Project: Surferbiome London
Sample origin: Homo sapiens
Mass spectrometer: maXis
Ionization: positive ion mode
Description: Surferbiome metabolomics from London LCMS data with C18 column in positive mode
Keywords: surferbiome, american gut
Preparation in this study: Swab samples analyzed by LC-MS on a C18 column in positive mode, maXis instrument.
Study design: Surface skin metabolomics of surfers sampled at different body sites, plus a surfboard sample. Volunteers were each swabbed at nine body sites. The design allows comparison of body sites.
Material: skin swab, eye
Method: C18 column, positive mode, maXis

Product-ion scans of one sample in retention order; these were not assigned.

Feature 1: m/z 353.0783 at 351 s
mz;Abundance
95.083;556
118.069;436
147.087;481
147.115;586
151.038;496
157.105;503
161.126;458
165.084;451
235.128;721
277.216;646
291.230;428
293.208;518
296.225;473
313.196;766
331.198;721
332.135;526
335.274;466
337.197;436
343.707;458
351.121;999
351.219;909
353.082;548

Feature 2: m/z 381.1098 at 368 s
mz;Abundance
87.053;91
128.065;84
140.108;107
143.081;102
147.072;96
165.089;112
167.108;117
209.116;83
224.197;124
233.108;84
263.180;107
278.950;97
286.050;94
299.253;99
319.221;79
328.057;112
330.055;94
337.244;91
347.261;94
361.238;106
363.292;84
381.111;999

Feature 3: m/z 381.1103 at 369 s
mz;Abundance
109.065;121
112.086;83
123.115;90
133.087;118
164.108;72
175.018;85
176.115;74
182.125;70
225.177;82
234.041;108
267.159;77
282.273;121
300.200;95
316.241;87
328.828;103
345.234;82
346.206;74
346.295;95
363.213;101
368.273;87
379.237;82
381.113;999

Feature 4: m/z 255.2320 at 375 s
mz;Abundance
85.100;397
95.084;433
105.032;445
115.072;445
123.120;439
125.094;650
125.131;470
129.092;385
138.133;409
139.110;644
141.166;650
149.129;626
153.170;451
157.120;379
163.149;554
164.181;409
185.149;626
195.181;385
219.209;999
220.218;409
237.144;445
237.224;819

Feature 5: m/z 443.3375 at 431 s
mz;Abundance
80.983;39
125.093;55
133.091;56
171.115;69
175.116;37
179.065;84
188.130;140
191.104;55
200.128;37
225.074;45
239.140;41
241.164;57
259.033;37
288.175;37
315.096;93
343.166;50
347.318;44
355.210;60
389.171;64
427.359;138
441.322;64
443.336;999

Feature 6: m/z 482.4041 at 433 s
mz;Abundance
89.057;208
99.039;92
108.087;88
112.123;88
124.083;96
133.084;316
177.109;176
183.137;86
211.196;85
219.006;136
221.135;123
229.219;121
229.788;88
283.172;350
407.279;89
447.342;106
465.379;999
466.382;323
467.305;134
480.370;120
480.400;92
482.407;600

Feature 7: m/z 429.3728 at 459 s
mz;Abundance
124.119;180
125.053;170
135.009;190
157.100;323
159.122;275
173.131;265
175.108;280
187.107;175
189.172;205
211.148;275
213.169;175
252.185;193
337.304;198
342.319;183
377.381;190
393.344;466
394.355;213
411.361;443
412.358;230
412.382;220
427.321;303
429.375;999

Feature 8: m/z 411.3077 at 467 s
mz;Abundance
99.041;112
119.084;203
123.115;112
127.073;104
135.117;100
147.118;109
149.062;100
152.119;128
161.093;109
161.134;100
183.134;111
199.125;117
203.137;97
208.208;97
219.221;108
233.154;118
241.192;200
355.318;103
369.739;100
377.353;98
395.268;118
411.308;999

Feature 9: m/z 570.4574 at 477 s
mz;Abundance
89.059;472
109.063;391
123.074;353
125.129;281
133.087;463
177.111;485
268.229;302
299.149;531
313.270;417
315.291;289
333.208;285
371.224;293
381.332;319
467.355;298
537.482;285
551.411;374
553.430;906
554.432;310
568.389;285
568.421;433
568.476;302
570.453;999

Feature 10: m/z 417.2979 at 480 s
mz;Abundance
85.065;105
95.052;100
111.118;82
115.073;85
149.058;111
170.185;94
174.165;89
177.124;80
182.157;74
189.161;73
197.130;97
214.168;79
262.185;85
285.250;74
353.328;92
365.296;73
369.319;74
399.324;235
401.332;115
405.156;73
415.381;231
417.296;999

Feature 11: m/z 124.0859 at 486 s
mz;Abundance
81.069;108
124.086;999

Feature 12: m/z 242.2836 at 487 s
mz;Abundance
85.098;135
101.061;181
106.948;62
107.085;46
125.875;14
127.071;98
145.102;158
153.094;149
201.977;98
206.848;14
207.077;39
208.140;133
223.212;103
223.923;14
228.062;66
242.286;999

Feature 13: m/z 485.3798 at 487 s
mz;Abundance
95.083;129
133.083;107
133.101;121
167.111;147
174.076;131
174.137;145
183.108;115
193.113;143
205.111;107
229.135;119
243.154;131
280.266;121
322.322;127
334.730;115
344.234;121
355.313;109
411.341;107
441.331;119
447.372;109
465.360;188
483.348;519
485.376;999

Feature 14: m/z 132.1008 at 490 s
mz;Abundance
86.094;999
87.101;140
116.972;105
132.100;659

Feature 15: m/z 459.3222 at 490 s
mz;Abundance
109.061;107
117.066;92
135.119;169
137.133;110
145.083;97
147.115;98
167.100;93
185.082;115
191.180;95
275.266;95
381.337;98
413.343;116
415.349;98
423.343;112
424.380;124
427.359;196
428.261;112
442.325;132
445.376;149
457.294;129
457.360;198
459.320;999

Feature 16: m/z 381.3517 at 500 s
mz;Abundance
87.046;308
93.064;226
95.083;218
109.100;308
114.855;240
127.071;440
133.115;244
137.131;254
145.101;254
147.118;211
148.118;211
157.107;215
159.116;244
177.174;222
187.148;233
201.170;365
205.199;222
216.183;222
259.203;222
323.186;286
379.155;258
381.353;999

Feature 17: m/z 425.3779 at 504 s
mz;Abundance
97.065;387
99.041;295
107.082;367
109.063;383
119.085;334
133.100;439
135.121;406
147.115;282
149.131;367
163.143;373
175.146;288
177.159;387
180.991;629
181.990;298
203.181;393
217.194;308
231.209;387
243.208;275
381.346;275
407.366;279
423.362;659
425.382;999

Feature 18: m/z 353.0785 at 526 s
mz;Abundance
98.058;291
114.134;310
116.950;228
149.092;267
151.101;296
153.097;252
171.102;354
173.092;209
201.969;223
221.106;247
226.959;286
227.066;262
283.085;257
292.069;262
311.091;315
311.157;247
333.203;242
333.299;252
336.230;325
351.213;839
351.288;271
353.082;999

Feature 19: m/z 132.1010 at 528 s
mz;Abundance
86.094;386
87.051;37
101.007;79
111.024;90
113.092;75
117.959;65
132.101;999

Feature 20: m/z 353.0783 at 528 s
mz;Abundance
97.106;384
109.105;280
115.070;307
115.111;258
198.075;351
218.918;241
225.037;335
237.156;395
245.157;230
254.285;203
269.154;313
295.315;203
296.146;230
313.152;302
313.301;269
331.323;549
333.160;203
334.303;307
335.181;296
337.346;220
351.214;889
353.080;999

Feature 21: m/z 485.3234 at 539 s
mz;Abundance
89.060;88
135.122;108
149.133;134
161.132;89
211.125;96
218.148;117
236.230;110
267.152;89
270.245;108
272.261;86
280.336;91
284.180;146
297.255;103
337.107;96
338.099;91
369.359;131
374.929;98
442.410;91
446.340;95
482.406;88
483.403;124
485.322;999

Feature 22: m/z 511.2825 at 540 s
mz;Abundance
81.880;87
86.080;68
91.050;83
97.062;91
124.083;92
142.938;999
157.122;120
160.950;80
161.137;115
183.118;76
211.134;135
212.132;71
221.153;69
239.157;68
262.246;69
268.841;75
288.915;71
365.136;251
367.149;83
468.368;111
495.436;69
511.284;113

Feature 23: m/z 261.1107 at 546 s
mz;Abundance
90.976;111
95.048;97
105.036;129
109.107;118
122.917;79
135.830;77
162.110;75
189.234;11
191.148;95
192.878;79
207.141;99
225.150;95
226.150;68
227.126;82
229.035;88
257.918;11
259.114;99
261.112;999

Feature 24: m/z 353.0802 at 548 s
mz;Abundance
87.038;253
109.059;231
110.106;262
112.088;262
125.031;262
125.129;231
152.102;188
159.117;253
187.021;205
195.168;288
201.125;192
249.107;227
265.135;188
271.114;301
289.740;201
309.155;310
333.205;218
351.000;244
351.169;375
351.213;720
351.277;284
353.078;999

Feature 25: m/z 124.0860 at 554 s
mz;Abundance
76.990;8
81.973;17
83.058;21
94.039;30
97.863;19
120.025;11
124.085;999

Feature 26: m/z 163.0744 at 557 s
mz;Abundance
105.033;514
106.035;318
122.072;252
123.091;313
132.963;117
148.076;261
151.808;210
163.077;999

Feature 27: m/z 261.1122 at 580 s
mz;Abundance
85.069;137
90.971;132
181.120;67
189.019;160
190.108;96
191.090;84
192.037;125
192.906;146
195.968;113
199.145;91
202.073;103
202.133;141
204.059;108
206.120;153
217.148;129
218.131;129
241.873;153
243.120;26
261.112;999

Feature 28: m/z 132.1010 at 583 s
mz;Abundance
86.055;124
86.095;446
87.042;35
104.028;95
111.019;183
112.014;64
114.958;87
132.102;999

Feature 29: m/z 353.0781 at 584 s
mz;Abundance
139.039;226
158.961;271
161.930;213
173.157;209
182.965;204
229.075;213
230.138;293
233.075;253
237.123;244
261.185;244
283.156;195
292.236;333
295.162;204
310.212;249
331.990;226
333.132;231
334.310;244
347.013;311
351.117;204
351.184;253
351.214;999
353.080;457

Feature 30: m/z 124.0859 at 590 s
mz;Abundance
80.027;20
87.047;19
104.975;9
105.955;17
111.942;15
115.107;6
124.086;999

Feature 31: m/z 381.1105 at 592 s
mz;Abundance
152.095;258
184.885;216
185.133;239
195.115;206
223.126;267
226.952;281
242.872;258
250.084;206
253.880;211
312.080;225
319.217;267
325.158;291
333.168;230
333.200;202
335.276;277
363.315;460
364.305;211
367.263;220
379.149;235
379.210;253
381.108;999
381.113;474

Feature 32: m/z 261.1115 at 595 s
mz;Abundance
82.943;216
82.986;61
104.989;151
132.998;174
138.059;287
164.118;203
186.201;19
187.091;226
202.124;55
203.151;100
205.159;129
209.153;200
216.864;119
219.121;197
221.020;187
227.168;203
243.163;155
254.796;122
261.114;999

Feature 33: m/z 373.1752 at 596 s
mz;Abundance
125.093;894
163.073;939
175.077;626
175.145;700
189.109;790
231.137;954
235.033;551
235.140;402
250.115;820
284.267;700
288.924;775
306.901;954
307.145;462
313.180;850
334.966;462
339.210;835
371.108;999
371.160;835
371.231;462
371.259;850
371.311;507
371.434;522

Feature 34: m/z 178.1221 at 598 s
mz;Abundance
91.056;107
114.953;109
115.979;90
116.922;103
119.046;210
120.088;53
127.142;72
134.098;109
135.990;50
136.093;145
137.098;112
159.965;109
161.106;177
167.978;46
178.125;999

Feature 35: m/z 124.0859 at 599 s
mz;Abundance
79.988;78
84.957;139
88.931;81
90.018;95
97.073;112
105.934;83
106.945;70
107.061;24
111.004;107
120.983;99
124.086;999

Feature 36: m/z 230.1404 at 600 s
mz;Abundance
95.085;219
116.950;235
118.960;265
126.968;219
129.050;336
129.964;270
139.995;229
145.980;265
148.090;408
148.951;347
163.978;301
169.895;270
174.938;240
186.980;403
187.979;545
189.985;224
198.081;275
198.156;418
202.090;270
212.096;219
224.116;321
230.141;999

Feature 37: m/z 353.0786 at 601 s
mz;Abundance
82.961;91
87.090;104
132.899;116
195.128;89
203.151;97
208.909;118
215.864;102
221.890;102
226.979;128
245.836;85
246.051;89
263.793;126
299.817;95
308.903;87
310.155;89
310.810;134
311.199;114
314.208;100
335.836;120
345.836;116
351.214;91
353.080;999

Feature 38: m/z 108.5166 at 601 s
mz;Abundance
78.002;174
86.004;234
87.002;999
89.960;201
90.010;135
90.949;186
95.009;225
96.005;354
98.016;192
98.086;114
99.009;390
99.037;93
105.016;204
